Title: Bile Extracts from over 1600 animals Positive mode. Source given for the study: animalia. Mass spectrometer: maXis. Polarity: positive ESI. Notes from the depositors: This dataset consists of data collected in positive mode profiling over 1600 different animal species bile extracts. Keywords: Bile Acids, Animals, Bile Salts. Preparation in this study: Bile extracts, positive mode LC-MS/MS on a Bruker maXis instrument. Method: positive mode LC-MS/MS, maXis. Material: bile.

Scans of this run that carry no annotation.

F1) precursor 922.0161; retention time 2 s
922.010 (100), 677.982 (6), 644.019 (5), 735.973 (5)

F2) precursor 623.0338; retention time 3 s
540.007 (100), 623.032 (82), 477.989 (36), 558.017 (29), 475.994 (20), 455.988 (18), 393.972 (18), 415.971 (13), 331.954 (12), 413.976 (12), 541.011 (9), 289.943 (8), 351.953 (7), 457.988 (5)

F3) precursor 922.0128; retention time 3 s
922.018 (100), 301.147 (7), 790.005 (6), 622.058 (6), 617.941 (6), 151.075 (5), 579.470 (5), 400.820 (5)

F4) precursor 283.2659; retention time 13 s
218.984 (100), 190.991 (41), 219.984 (31), 220.980 (21), 233.014 (20), 162.994 (16), 182.958 (16), 190.000 (16), 191.990 (15), 192.988 (12), 183.962 (9), 186.015 (8), 164.992 (7), 234.006 (7)

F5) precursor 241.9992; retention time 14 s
218.983 (100), 190.989 (76), 162.994 (62), 219.984 (30), 220.981 (28), 192.985 (24), 191.990 (16), 153.009 (15), 163.998 (14), 164.993 (8), 183.964 (8), 182.963 (8), 134.998 (7), 154.011 (7)

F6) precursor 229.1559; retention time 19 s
142.088 (100), 114.070 (14), 143.085 (12), 178.013 (10), 183.994 (9), 170.075 (7), 136.114 (6), 102.051 (5), 141.996 (5), 149.034 (5), 154.067 (5), 186.013 (5), 227.024 (5), 121.071 (5)

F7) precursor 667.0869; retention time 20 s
622.028 (100), 623.034 (24), 539.989 (11), 623.993 (7), 621.915 (6), 247.021 (5), 224.073 (5), 478.432 (5), 116.066 (4), 621.868 (4), 291.088 (4), 404.924 (4), 622.910 (4)

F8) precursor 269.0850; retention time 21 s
137.046 (100), 193.095 (13), 138.051 (11), 211.104 (9), 132.102 (7), 136.063 (5), 137.011 (4)

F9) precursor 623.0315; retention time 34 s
540.005 (100), 623.034 (87), 477.990 (41), 558.019 (36), 475.996 (28), 393.972 (26), 455.988 (24), 415.972 (17), 413.974 (16), 331.954 (14), 541.007 (14), 351.959 (13), 289.945 (9), 457.982 (9)

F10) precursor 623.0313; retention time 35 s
540.006 (100), 623.033 (94), 477.989 (42), 558.017 (32), 475.992 (25), 393.969 (23), 455.988 (22), 413.977 (17), 331.956 (14), 415.973 (13), 541.007 (12), 351.960 (9), 289.944 (9), 457.982 (7)

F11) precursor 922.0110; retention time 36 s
922.009 (100), 790.011 (11), 265.066 (8), 677.974 (7), 710.128 (6), 301.085 (6), 203.934 (6), 797.400 (6), 301.922 (6), 197.020 (6), 573.121 (5), 622.045 (5), 576.170 (5), 299.157 (5)

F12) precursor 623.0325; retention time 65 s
540.006 (100), 623.031 (82), 477.992 (39), 558.018 (32), 393.973 (23), 475.994 (23), 455.986 (21), 413.980 (16), 415.972 (14), 331.953 (14), 541.011 (13), 351.961 (11), 457.987 (8), 289.944 (7)

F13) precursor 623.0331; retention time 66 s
540.006 (100), 623.032 (88), 477.990 (41), 558.019 (38), 393.969 (25), 455.990 (21), 475.992 (19), 415.973 (16), 413.972 (16), 541.012 (13), 331.955 (12), 351.960 (10), 395.969 (8), 289.944 (7)

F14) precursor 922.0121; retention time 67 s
922.012 (100), 304.250 (7), 322.050 (5), 677.971 (4), 139.992 (4), 302.145 (4), 482.024 (4), 541.085 (4)

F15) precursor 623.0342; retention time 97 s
540.007 (100), 623.033 (88), 477.990 (42), 558.017 (35), 393.972 (26), 475.994 (24), 455.990 (22), 415.971 (14), 413.974 (14), 331.953 (12), 541.006 (11), 289.943 (9), 351.960 (9), 457.983 (7)

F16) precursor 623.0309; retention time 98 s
540.006 (100), 623.032 (92), 477.989 (37), 558.016 (33), 393.970 (27), 475.993 (23), 455.989 (20), 415.975 (19), 413.977 (16), 541.006 (15), 331.952 (13), 289.947 (9), 351.956 (7), 269.936 (6)

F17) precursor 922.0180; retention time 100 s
922.012 (100), 790.003 (6), 722.494 (4), 138.908 (4)

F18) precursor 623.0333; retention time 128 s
623.031 (100), 540.005 (97), 477.989 (42), 558.018 (34), 393.970 (27), 455.988 (26), 475.992 (23), 413.977 (16), 415.972 (13), 331.954 (13), 541.008 (12), 351.960 (12), 289.943 (9), 457.984 (7)

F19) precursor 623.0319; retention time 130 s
540.005 (100), 623.032 (93), 477.989 (43), 558.019 (34), 393.970 (26), 475.992 (24), 455.988 (23), 415.970 (18), 413.977 (17), 331.953 (14), 541.010 (12), 351.958 (11), 289.944 (8), 457.976 (7)

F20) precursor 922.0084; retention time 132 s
922.011 (100), 790.032 (7), 414.852 (5), 789.988 (5), 825.953 (5), 622.021 (5)

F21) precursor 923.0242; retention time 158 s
301.073 (100), 302.077 (18), 303.076 (8), 226.033 (7), 923.024 (7), 323.052 (5), 279.069 (4)

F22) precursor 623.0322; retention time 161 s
540.006 (100), 623.032 (90), 477.989 (45), 558.018 (37), 393.971 (27), 475.995 (27), 455.987 (25), 413.978 (22), 415.972 (16), 331.953 (15), 541.007 (12), 351.960 (10), 289.945 (8), 373.965 (7)

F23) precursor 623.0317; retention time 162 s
540.006 (100), 623.033 (94), 477.991 (43), 558.016 (32), 475.992 (26), 393.970 (26), 455.988 (24), 413.977 (17), 331.951 (15), 415.971 (15), 541.010 (12), 351.960 (11), 353.960 (7), 373.965 (7)

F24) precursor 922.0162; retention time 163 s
922.022 (100), 301.077 (63), 302.057 (9), 303.072 (9), 301.000 (7), 673.066 (6), 616.143 (5), 216.064 (5), 790.006 (5)

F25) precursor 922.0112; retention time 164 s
922.012 (100), 301.069 (39), 302.076 (8), 114.069 (6), 670.739 (4), 919.354 (4), 212.109 (4), 449.988 (4), 789.969 (4), 789.932 (4), 677.976 (4), 304.207 (4), 622.024 (4), 705.039 (4)

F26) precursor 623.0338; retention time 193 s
540.007 (100), 623.033 (88), 477.988 (37), 558.017 (33), 475.994 (29), 455.990 (26), 393.974 (25), 413.978 (15), 415.975 (14), 331.954 (14), 541.010 (13), 351.959 (8), 478.986 (7), 289.946 (6)

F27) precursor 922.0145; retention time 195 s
922.016 (100), 301.150 (8), 563.064 (5), 114.062 (5), 787.018 (4), 207.077 (4), 682.272 (4), 742.377 (4), 902.387 (4), 204.098 (4)

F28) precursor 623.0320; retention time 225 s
540.004 (100), 623.033 (95), 477.989 (42), 558.017 (34), 455.989 (30), 393.970 (25), 475.992 (23), 413.974 (15), 415.969 (15), 331.953 (14), 541.011 (12), 351.961 (10), 289.945 (7), 395.967 (7)

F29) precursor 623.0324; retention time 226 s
540.006 (100), 623.033 (79), 477.989 (34), 558.017 (30), 475.993 (23), 393.972 (23), 455.987 (16), 413.979 (15), 415.974 (14), 331.955 (12), 541.011 (10), 351.961 (9), 289.943 (9), 373.965 (6)

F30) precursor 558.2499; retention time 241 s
558.247 (100), 522.232 (2), 555.231 (2), 556.187 (1), 147.987 (1), 148.004 (1), 335.225 (1), 253.154 (1), 540.272 (1), 189.088 (1), 272.103 (1), 142.008 (1), 114.065 (1), 202.067 (1)
